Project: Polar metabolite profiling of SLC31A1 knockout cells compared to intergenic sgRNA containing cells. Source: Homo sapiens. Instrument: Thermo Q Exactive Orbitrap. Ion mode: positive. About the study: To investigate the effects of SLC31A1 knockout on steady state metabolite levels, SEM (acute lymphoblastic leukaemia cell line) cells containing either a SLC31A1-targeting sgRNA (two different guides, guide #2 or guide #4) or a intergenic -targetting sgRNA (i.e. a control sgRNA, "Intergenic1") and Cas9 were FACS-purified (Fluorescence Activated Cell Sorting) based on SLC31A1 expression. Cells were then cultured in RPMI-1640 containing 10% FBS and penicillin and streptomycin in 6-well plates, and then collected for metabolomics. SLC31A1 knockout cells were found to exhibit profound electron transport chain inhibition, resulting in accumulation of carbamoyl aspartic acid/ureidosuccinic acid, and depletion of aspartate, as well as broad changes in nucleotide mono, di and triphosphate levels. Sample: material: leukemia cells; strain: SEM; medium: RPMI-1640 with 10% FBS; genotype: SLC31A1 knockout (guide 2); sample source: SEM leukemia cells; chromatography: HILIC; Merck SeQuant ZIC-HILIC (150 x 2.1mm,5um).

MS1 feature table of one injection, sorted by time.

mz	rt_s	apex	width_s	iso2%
387.173	135	3.3e5	8	-
204.021	135	3.2e5	6	-
200.145	135	2.8e5	6	-
484.035	135	2.6e5	6	-
347.185	135	2.4e5	7	-
430.215	135	2.4e5	9	-
473.221	135	2.1e5	12	-
143.107	135	2.1e5	8	-
125.096	135	2.0e5	19	-
304.109	135	1.8e5	6	-
140.107	135	1.8e5	13	-
293.174	135	1.6e5	5	-
441.195	135	1.6e5	15	-
206.124	135	1.5e5	5	-
202.119	135	1.5e5	6	-
213.160	135	1.5e5	19	-
156.102	135	1.4e5	52	-
503.232	135	1.4e5	6	-
802.629	135	1.2e5	33	-
198.149	136	9.2e5	5	-
365.008	136	8.8e5	16	-
137.071	136	7.8e5	10	-
367.005	136	5.8e5	15	-
325.136	136	4.4e5	7	-
262.151	136	4.0e5	7	-
267.170	136	3.4e5	8	-
284.133	136	3.3e5	5	-
125.107	136	3.0e5	20	-
355.147	136	3.0e5	8	-
153.102	136	2.9e5	14	-
145.072	136	2.6e5	8	-
346.183	136	2.6e5	12	-
128.107	136	2.5e5	17	-
186.113	136	2.4e5	14	-
216.123	136	2.4e5	14	-
197.128	136	2.4e5	15	-
130.123	136	2.3e5	59	-
368.165	136	2.2e5	6	-
441.181	136	2.1e5	7	-
461.221	136	2.1e5	8	-
271.115	136	2.1e5	10	-
336.064	136	2.1e5	19	-
212.128	136	2.0e5	12	-
258.170	136	1.9e5	7	-
326.243	136	1.9e5	7	-
136.076	136	1.8e5	14	-
289.085	136	1.7e5	10	-
166.086	136	1.7e5	13	-
397.168	136	1.7e5	9	-
377.188	136	1.7e5	15	-
418.215	136	1.7e5	12	-
515.230	136	1.5e5	8	-
159.113	136	1.5e5	15	-
184.133	136	1.4e5	45	-
731.540	136	1.2e5	9	-
139.123	137	3.4e5	15	-
334.183	137	3.0e5	10	-
183.113	137	2.0e5	30	-
195.088	138	2.8e5	21	-
153.077	138	2.4e5	10	-
131.082	138	2.4e5	19	-
209.103	138	2.2e5	8	-
134.071	138	2.0e5	20	-
124.051	138	1.9e5	12	-
142.061	138	1.9e5	13	-
168.113	138	1.8e5	20	-
183.088	138	1.8e5	13	-
220.119	138	1.7e5	16	-
178.098	138	1.7e5	15	-
177.112	141	3.7e5	12	-
87.623	141	2.4e5	10	-
754.533	141	1.6e5	27	-
212.149	142	4.4e5	12	-
133.086	142	4.2e5	15	-
332.331	142	3.2e5	39	-
174.112	142	2.0e5	14	-
212.106	142	1.2e5	10	-
213.087	143	7.4e5	13	-
155.118	143	1.9e5	39	-
221.111	143	1.7e5	20	-
85.076	144	1.1e6	8	-
121.076	144	5.7e5	12	-
195.076	144	3.6e5	20	-
141.066	144	3.4e5	14	-
139.087	144	3.4e5	22	-
133.076	144	1.6e5	21	-
227.128	144	1.4e5	38	-
218.081	144	1.4e5	9	-
181.097	144	1.3e5	13	-
214.091	145	9.0e5	148	-
154.050	145	4.6e5	15	-
169.134	145	4.2e5	16	-
226.107	145	1.8e5	21	-
190.098	145	1.4e5	10	-
291.086	145	1.4e5	14	-
204.123	145	1.3e5	28	-
103.087	147	4.5e5	9	-
198.053	149	5.1e5	9	-
124.076	149	4.1e5	14	-
198.112	149	2.0e5	70	-
225.123	149	1.3e5	84	-
173.117	149	1.2e5	26	-
222.052	150	9.7e5	10	-
214.107	150	3.5e5	19	-
197.081	150	2.0e5	13	-
199.071	150	1.8e5	17	-
177.066	150	1.2e5	17	-
136.039	151	3.1e5	14	-
87.623	151	2.0e5	27	-
138.091	152	9.1e5	13	-
199.096	152	2.3e5	20	-
208.108	152	1.3e5	22	-
311.033	152	1.1e5	22	-
162.055	154	5.2e5	12	-
256.081	155	6.6e5	12	-
239.055	155	4.4e5	13	-
187.083	155	1.6e5	33	-
210.013	156	3.6e5	15	-
144.102	156	1.4e5	56	-
273.130	156	1.4e5	15	-
127.050	157	3.0e5	10	-
245.138	157	2.3e5	24	-
241.104	157	2.0e5	26	-
202.144	157	2.0e5	17	-
227.102	157	1.9e5	72	-
304.299	157	1.8e5	44	-
209.019	157	1.3e5	14	-
327.138	157	1.2e5	14	-
104.107	157	1.2e5	76	-
85.076	158	8.5e5	6	-
157.072	158	2.9e5	15	-
89.060	159	6.2e5	12	-
182.045	159	3.4e5	19	-
165.048	159	1.8e5	14	-
116.016	159	1.7e5	15	-
223.096	159	1.4e5	15	-
194.092	159	1.4e5	42	-
168.123	161	1.2e6	10	-
208.016	161	1.1e6	15	-
170.045	161	5.9e5	15	-
188.055	161	3.2e5	17	-
110.060	161	1.9e5	16	-
299.951	161	1.8e5	15	-
191.081	161	1.2e5	15	-
130.086	162	6.6e5	16	-
171.076	162	3.9e5	22	-
397.155	162	2.7e5	21	-
203.081	162	2.0e5	15	-
260.185	162	1.5e5	21	-
212.105	162	1.1e5	9	-
469.201	162	1.1e5	42	-
198.076	163	1.1e6	10	-
437.046	163	6.6e5	21	-
194.081	163	3.4e5	16	-
523.209	163	1.5e5	34	-
120.081	163	1.3e5	21	-
459.029	163	1.3e5	23	-
100.076	164	5.7e5	48	-
185.128	164	2.7e5	14	-
124.063	164	2.6e5	20	-
206.139	164	2.3e5	14	-
187.060	165	6.6e5	16	-
172.072	165	2.3e5	21	-
229.154	165	2.2e5	49	-
140.034	165	1.9e5	15	-
501.228	165	1.6e5	38	-
111.092	165	1.6e5	22	-
136.062	165	1.2e5	26	-
211.144	165	1.2e5	27	-
298.096	166	5.2e5	16	-
568.991	166	3.8e5	22	-
142.086	166	2.5e5	86	-
178.050	168	2.4e5	13	-
111.055	169	5.1e5	12	-
243.134	169	1.8e5	22	-
173.081	169	1.5e5	28	-
133.028	169	1.3e5	10	-
169.097	170	9.3e5	16	-
213.087	170	4.4e5	14	-
229.104	170	1.5e5	30	-
228.047	170	1.3e5	17	-
175.054	171	2.4e5	21	-
257.076	171	2.1e5	15	-
291.141	171	1.3e5	19	-
190.097	172	6.5e5	14	-
152.082	172	4.9e5	17	-
366.075	172	3.0e5	26	-
257.149	172	2.0e5	129	-
216.066	172	1.4e5	20	-
681.481	172	1.1e5	89	-
85.076	173	7.8e5	9	-
208.154	173	6.9e5	15	-
110.071	173	5.3e5	15	-
103.087	173	3.5e5	7	-
217.107	173	3.3e5	22	-
182.092	173	2.7e5	21	-
395.139	173	2.6e5	15	-
399.170	173	2.4e5	44	-
157.049	173	1.7e5	24	-
142.061	173	1.7e5	13	-
